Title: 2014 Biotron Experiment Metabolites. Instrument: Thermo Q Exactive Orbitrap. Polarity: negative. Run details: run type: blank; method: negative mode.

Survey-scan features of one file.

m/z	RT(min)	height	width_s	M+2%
151.0123	6.79	2.1e4	12	-
99.0196	6.79	1.7e4	21	-
96.0087	6.79	3.0e4	90	-
140.9805	6.79	1.6e4	4	-
126.0196	6.80	2.3e4	7	-
240.9107	6.80	1.7e4	5	-
327.9056	6.80	1.7e4	6	-
216.9280	6.81	2.4e4	19	-
179.0559	6.81	1.6e4	10	-
137.0354	6.82	3.2e4	77	-
93.0075	6.83	9.9e4	290	-
78.9585	6.83	3.4e4	14	-
110.0245	6.84	3.1e4	158	-
111.0085	6.85	2.5e4	7	-
184.9910	6.85	2.0e4	15	-
90.9937	6.86	3.2e4	3	-
131.0348	6.86	3.0e4	54	-
119.0249	6.86	1.6e4	13	-
268.8683	6.87	1.6e4	4	-
232.9308	6.87	1.8e4	2	-
208.9466	6.87	1.7e4	2	-
116.0351	6.88	2.4e4	45	-
159.0660	6.88	2.1e4	10	-
120.0201	6.88	1.7e4	8	-
146.9610	6.89	1.4e5	15	-
219.8927	6.90	2.3e4	2	-
125.0355	6.91	2.1e4	5	-
111.0085	6.93	2.7e4	5	-
113.0183	6.94	2.1e4	2	-
212.9788	6.94	2.0e4	13	-
126.8810	6.94	1.6e4	4	-
90.9802	6.96	3.0e4	6	-
112.9534	6.96	2.7e4	15	-
139.0035	6.96	2.0e4	27	-
524.8476	6.96	1.7e4	6	-
208.3834	6.96	1.6e4	2	-
232.9348	6.96	1.6e4	2	-
75.0080	6.97	8.8e4	28	-
100.0036	6.97	8.0e4	10	-
152.0463	6.97	1.8e4	2	-
113.0170	6.97	2.9e4	13	-
111.0085	6.98	2.4e4	3	-
197.0290	6.99	2.0e4	11	-
430.8607	6.99	1.6e4	2	-
344.8659	7.00	1.6e4	10	-
196.8847	7.03	1.7e4	4	-
359.8703	7.03	1.6e4	6	-
282.9361	7.04	1.7e4	3	-
234.3690	7.04	1.6e4	3	-
111.0085	7.05	2.1e4	3	-
109.0405	7.06	1.7e4	5	-
355.8187	7.06	1.5e4	5	-
111.0084	7.08	2.8e4	2	-
91.0216	7.08	1.6e4	15	-
91.0267	7.10	2.5e4	5	-
174.9810	7.10	1.8e4	7	-
140.9806	7.10	1.6e4	3	-
127.0400	7.10	1.6e4	13	-
89.0240	7.11	1.2e5	65	-
75.0080	7.11	7.8e4	6	-
90.9804	7.11	3.2e4	5	-
302.8947	7.11	1.7e4	4	-
234.9115	7.12	3.8e4	272	-
198.8941	7.12	3.7e4	70	-
112.9535	7.12	2.9e4	22	-
414.8893	7.12	1.6e4	5	-
146.9610	7.13	1.4e5	10	-
103.0397	7.13	1.6e4	4	-
203.0923	7.13	1.5e4	5	-
225.8972	7.14	3.4e4	161	-
112.9546	7.14	2.5e4	6	-
222.9611	7.14	1.7e4	3	-
248.8998	7.15	1.9e4	12	-
90.9937	7.17	4.3e4	10	-
244.8973	7.17	2.0e4	4	-
129.0557	7.18	2.3e4	37	-
100.0036	7.20	6.6e4	132	-
219.8926	7.22	2.3e4	2	-
89.0240	7.24	1.1e5	20	-
113.0180	7.25	2.6e4	4	-
189.8889	7.25	2.1e4	15	-
244.8973	7.25	1.8e4	15	-
314.9237	7.25	1.6e4	2	-
132.9462	7.25	1.6e4	8	-
111.0085	7.27	2.3e4	2	-
384.8838	7.28	2.5e4	48	-
146.9610	7.28	1.3e5	4	-
199.0066	7.29	4.5e4	17	-
123.0200	7.30	2.0e4	13	-
126.0309	7.30	1.7e4	12	-
430.8603	7.30	1.7e4	15	-
78.9584	7.31	3.5e4	33	-
307.8554	7.31	2.1e4	15	-
233.9305	7.32	3.6e4	122	-
91.0259	7.32	3.1e4	10	-
113.0169	7.32	2.8e4	14	-
75.0080	7.33	8.6e4	14	-
146.9234	7.34	6.2e4	66	-
127.0148	7.35	1.0e5	148	-
235.0195	7.35	2.1e4	13	-
113.0182	7.37	2.3e4	2	-
94.9945	7.37	1.6e4	4	-
174.9810	7.38	1.6e4	7	-
145.0505	7.39	1.0e5	27	-
111.0085	7.39	2.2e4	7	-
192.9706	7.39	2.6e4	14	-
167.0325	7.40	1.9e4	16	-
213.0378	7.41	1.7e4	7	-
219.0872	7.41	1.7e4	4	-
112.9724	7.41	4.5e4	28	-
106.0408	7.41	2.4e4	9	-
142.9749	7.42	4.6e4	529	-
226.9178	7.42	2.2e4	23	-
294.9147	7.43	3.4e4	133	-
336.8568	7.43	1.8e4	2	-
343.9057	7.43	1.7e4	2	-
146.9610	7.44	1.4e5	8	-
113.0178	7.44	2.9e4	3	-
291.8833	7.44	1.9e4	7	-
75.0080	7.45	7.2e4	3	-
91.0126	7.45	5.1e4	69	-
208.3835	7.45	1.5e4	2	-
452.8717	7.46	1.5e4	7	-
90.9805	7.48	3.4e4	4	-
112.9541	7.48	3.1e4	5	-
191.9462	7.48	1.7e4	10	-
91.0261	7.49	3.2e4	8	-
309.8791	7.49	1.9e4	14	-
91.0211	7.49	1.7e4	8	-
336.8567	7.51	1.7e4	20	-
75.0081	7.51	7.3e4	2	-
84.9902	7.51	4.3e4	55	-
298.9426	7.51	1.7e4	13	-
93.0075	7.52	9.5e4	22	-
275.9182	7.52	3.6e4	152	-
112.9597	7.52	1.8e4	18	-
91.0267	7.53	2.7e4	2	-
208.9166	7.54	2.1e4	4	-
202.9608	7.54	2.8e4	76	-
113.0104	7.54	1.7e4	18	-
111.0085	7.55	2.5e4	2	-
78.9584	7.56	3.0e4	5	-
236.9296	7.56	2.5e4	12	-
157.0503	7.56	1.8e4	3	-
365.8860	7.57	2.8e4	82	-
112.9531	7.57	2.8e4	5	-
115.9205	7.57	1.5e4	1	-
111.0085	7.58	2.4e4	5	-
241.8920	7.59	2.3e4	62	-
91.0270	7.59	2.2e4	2	-
375.8769	7.59	1.9e4	5	-
297.9000	7.59	1.5e4	7	-
359.8705	7.59	2.1e4	5	-
126.0196	7.59	2.0e4	9	-
173.0816	7.59	1.8e4	10	-
582.8800	7.62	1.9e4	9	-
155.9774	7.63	1.9e4	12	-
190.8881	7.63	1.9e4	14	-
328.8607	7.63	1.5e4	5	-
91.0259	7.63	3.1e4	4	-
109.0405	7.63	1.7e4	17	-
185.9158	7.64	2.2e4	6	-
91.0213	7.64	1.7e4	9	-
91.0008	7.65	6.1e4	15	-
143.0348	7.65	1.5e4	11	-
112.9534	7.65	3.0e4	5	-
91.0272	7.65	1.9e4	4	-
272.8896	7.65	1.6e4	11	-
260.8730	7.66	4.9e4	133	-
439.8874	7.66	1.6e4	11	-
285.9083	7.66	6.2e4	147	-
78.9584	7.66	2.7e4	4	-
203.0924	7.66	1.6e4	5	-
112.9725	7.67	4.5e4	14	-
172.8675	7.68	1.5e4	2	-
274.8852	7.68	1.7e4	4	-
146.9463	7.68	1.6e4	12	-
112.9599	7.69	1.8e4	12	-
114.9897	7.70	1.0e5	119	-
91.0217	7.71	1.8e4	10	-
232.9348	7.71	1.5e4	10	-
172.0979	7.72	2.5e4	11	-
324.9074	7.72	2.1e4	8	-
371.9000	7.73	5.0e4	165	-
120.0202	7.73	1.8e4	13	-
307.8902	7.73	1.6e4	3	-
113.0180	7.74	2.9e4	6	-
208.9345	7.74	1.9e4	4	-
268.8681	7.74	1.7e4	5	-
90.9800	7.75	2.9e4	8	-
146.9610	7.75	1.4e5	24	-
91.0240	7.75	1.6e4	2	-
135.0199	7.76	1.8e4	12	-
78.9584	7.76	3.5e4	5	-
353.8958	7.76	2.1e4	16	-
119.0249	7.78	1.8e4	6	-
91.0269	7.79	2.5e4	2	-
145.9417	7.79	1.5e4	4	-
205.9358	7.79	3.3e4	90	-
78.9584	7.82	3.4e4	14	-
